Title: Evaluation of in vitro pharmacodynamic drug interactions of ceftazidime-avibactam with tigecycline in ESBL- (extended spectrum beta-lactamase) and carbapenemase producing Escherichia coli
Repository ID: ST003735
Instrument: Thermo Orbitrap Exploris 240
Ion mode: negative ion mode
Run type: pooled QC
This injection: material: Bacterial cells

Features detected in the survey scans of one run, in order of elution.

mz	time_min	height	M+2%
147.9468	5.32	1.5e5	-
136.8634	5.33	6.4e5	-
106.0412	5.35	5.1e5	-
297.2437	5.35	1.0e5	-
195.8554	5.38	2.1e6	-
61.0181	5.40	1.9e6	-
136.8634	5.41	6.6e5	-
232.7641	5.43	4.0e5	-
249.8408	5.43	2.4e5	-
187.8398	5.43	1.5e5	-
247.8432	5.44	6.0e5	-
106.0412	5.45	1.3e6	-
73.0296	5.45	6.1e5	-
203.9397	5.45	3.7e5	-
230.7665	5.45	2.9e5	-
226.8703	5.45	2.5e5	-
205.9376	5.45	2.0e5	-
124.0519	5.45	1.2e5	-
132.0570	5.45	9.9e4	-
222.8745	5.46	8.2e5	-
224.8714	5.46	7.3e5	-
201.8485	5.46	4.8e5	-
234.7617	5.46	3.0e5	-
178.8157	5.46	1.0e5	-
269.8897	5.48	1.1e5	-
271.8545	5.48	1.0e5	-
189.8381	5.49	1.3e5	-
245.8452	5.50	5.7e5	-
337.0895	5.50	4.8e5	-
271.8879	5.50	1.1e5	-
170.0921	5.51	1.2e6	-
274.0936	5.51	5.3e5	-
61.0182	5.52	1.9e6	-
227.1404	5.52	4.7e5	3
200.8505	5.52	1.1e5	-
73.0296	5.53	5.9e5	-
141.0171	5.57	1.4e6	-
73.0296	5.57	5.5e5	-
199.8513	5.57	4.7e5	-
203.9397	5.59	2.5e5	-
199.8495	5.61	6.8e5	-
73.0296	5.62	5.4e5	-
156.9125	5.63	1.2e5	-
221.8008	5.64	1.9e6	-
270.9716	5.64	1.8e5	-
313.1724	5.65	1.3e5	-
272.9686	5.66	2.4e5	40
137.1011	5.66	1.4e5	-
179.0384	5.66	1.2e5	-
136.8634	5.67	6.9e5	-
297.1985	5.67	1.9e5	-
172.8323	5.67	1.4e5	-
297.9906	5.67	1.2e5	-
319.0606	5.68	2.2e5	-
299.9875	5.68	1.0e5	-
136.1014	5.69	7.5e5	-
219.1078	5.69	6.5e5	-
235.0817	5.69	3.1e5	-
155.0101	5.69	1.8e5	-
397.1516	5.69	1.4e5	-
321.0575	5.69	1.3e5	62
221.8007	5.70	1.9e6	-
343.1661	5.70	1.4e5	-
287.9945	5.70	1.2e5	-
136.1077	5.70	1.2e5	27
125.9005	5.71	2.0e5	-
170.8335	5.72	9.9e5	-
168.8365	5.72	6.5e5	-
174.8295	5.72	1.9e5	-
295.0939	5.72	1.0e5	-
61.0182	5.73	2.1e6	-
172.8304	5.74	4.3e5	-
156.9911	5.76	4.6e5	-
61.0182	5.77	1.9e6	-
136.8634	5.79	8.3e5	-
73.0296	5.80	5.2e5	-
176.0930	5.80	4.8e5	-
180.9238	5.81	8.9e5	-
170.0921	5.82	7.3e5	-
296.0738	5.83	5.2e5	-
138.8603	5.83	1.7e5	-
204.9350	5.85	1.2e5	-
180.9238	5.86	1.2e6	43
130.0876	5.86	6.0e5	-
156.9911	5.86	5.2e5	-
269.0548	5.86	1.7e5	-
83.0252	5.87	5.8e5	-
106.0412	5.87	5.3e5	-
184.9190	5.87	1.8e5	-
61.0182	5.88	2.0e6	-
73.0296	5.89	4.9e5	-
136.8634	5.90	9.6e5	-
83.0252	5.90	4.3e5	-
233.0781	5.90	2.6e5	-
89.0245	5.91	6.3e5	-
203.9397	5.93	1.1e5	-
154.0580	5.94	5.7e5	-
155.8744	5.94	1.1e5	-
179.0383	5.94	9.9e4	-
89.0245	5.95	6.3e5	-
83.0252	5.95	4.1e5	-
125.9004	5.95	1.8e5	-
162.0774	5.95	1.0e5	-
176.0930	5.96	1.8e6	1
73.0296	5.96	4.7e5	-
227.7938	5.96	3.9e5	-
102.0562	5.96	1.8e5	-
225.7961	5.97	1.8e6	-
234.9760	5.97	4.2e5	-
201.0258	5.98	1.8e5	-
141.0171	6.00	1.5e6	-
61.0183	6.01	1.9e6	-
180.9238	6.02	9.4e5	-
136.8634	6.04	1.0e6	-
217.1196	6.04	1.3e5	-
240.9699	6.05	1.5e6	-
123.9023	6.05	4.9e5	-
236.9715	6.05	1.7e5	-
138.8603	6.05	1.7e5	-
187.1090	6.05	1.5e5	-
154.0578	6.08	9.9e5	-
242.9667	6.09	8.2e5	-
217.0033	6.09	7.8e5	-
244.9655	6.09	5.6e5	-
80.9169	6.10	1.6e5	-
78.9190	6.10	1.1e5	-
61.0182	6.12	2.2e6	-
267.7483	6.12	1.2e6	-
226.8714	6.12	1.7e5	-
291.7929	6.12	1.1e5	-
269.7461	6.13	7.8e5	-
265.7503	6.13	5.5e5	-
220.7671	6.14	1.8e6	-
241.8025	6.14	1.8e6	73
245.7984	6.14	4.6e5	-
287.7499	6.14	3.3e5	-
285.7523	6.14	3.1e5	-
313.6960	6.14	2.9e5	-
271.7439	6.14	2.8e5	-
311.6979	6.14	2.8e5	-
78.9190	6.14	2.3e5	-
289.7478	6.14	1.5e5	-
315.6940	6.14	1.4e5	-
243.9674	6.14	1.1e5	-
247.7956	6.14	1.1e5	-
179.0384	6.14	1.1e5	-
212.7861	6.15	1.5e6	-
258.7332	6.15	1.2e6	101
239.8050	6.15	1.1e6	-
218.7784	6.15	7.8e5	37
262.7285	6.15	7.0e5	35
169.8499	6.15	6.7e5	-
226.7612	6.15	6.5e5	-
167.8519	6.15	4.9e5	-
256.7355	6.15	4.5e5	-
80.9169	6.15	2.3e5	-
304.6806	6.15	2.0e5	-
306.6784	6.15	1.3e5	-
283.7545	6.15	1.3e5	-
302.6829	6.15	1.3e5	-
309.6999	6.15	1.0e5	-
61.0182	6.16	2.0e6	-
171.8480	6.16	2.1e5	-
333.8719	6.18	5.1e5	65
182.8108	6.18	5.0e5	-
331.8744	6.18	2.5e5	-
337.8676	6.18	1.5e5	-
231.9787	6.18	1.2e5	-
136.8634	6.20	5.1e5	-
282.0847	6.21	9.3e5	-
146.9662	6.22	2.0e6	-
137.1047	6.24	8.9e5	-
236.0609	6.25	5.1e5	-
293.9175	6.25	3.2e5	-
314.9438	6.25	1.5e5	-
146.9662	6.26	2.1e6	-
289.9217	6.26	1.7e6	49
287.9247	6.26	1.5e6	-
239.0354	6.26	4.5e5	-
331.1049	6.26	2.8e5	-
283.9079	6.26	1.8e5	-
281.9109	6.26	1.6e5	-
316.9407	6.26	1.3e5	-
356.1722	6.26	1.3e5	-
409.0103	6.26	1.2e5	-
255.0094	6.26	1.2e5	-
648.3392	6.26	1.2e5	-
60.0174	6.26	1.0e5	-
136.8634	6.27	9.3e5	-
134.8663	6.27	7.4e5	-
125.9004	6.27	3.5e5	-
252.0349	6.27	2.5e5	-
407.0135	6.27	1.6e5	-
336.0139	6.27	1.0e5	-
148.0440	6.28	8.5e5	5
106.0412	6.28	5.8e5	-
153.0545	6.28	4.3e5	-
107.0365	6.28	3.9e5	-
204.9350	6.28	3.8e5	-
121.0522	6.28	3.1e5	-
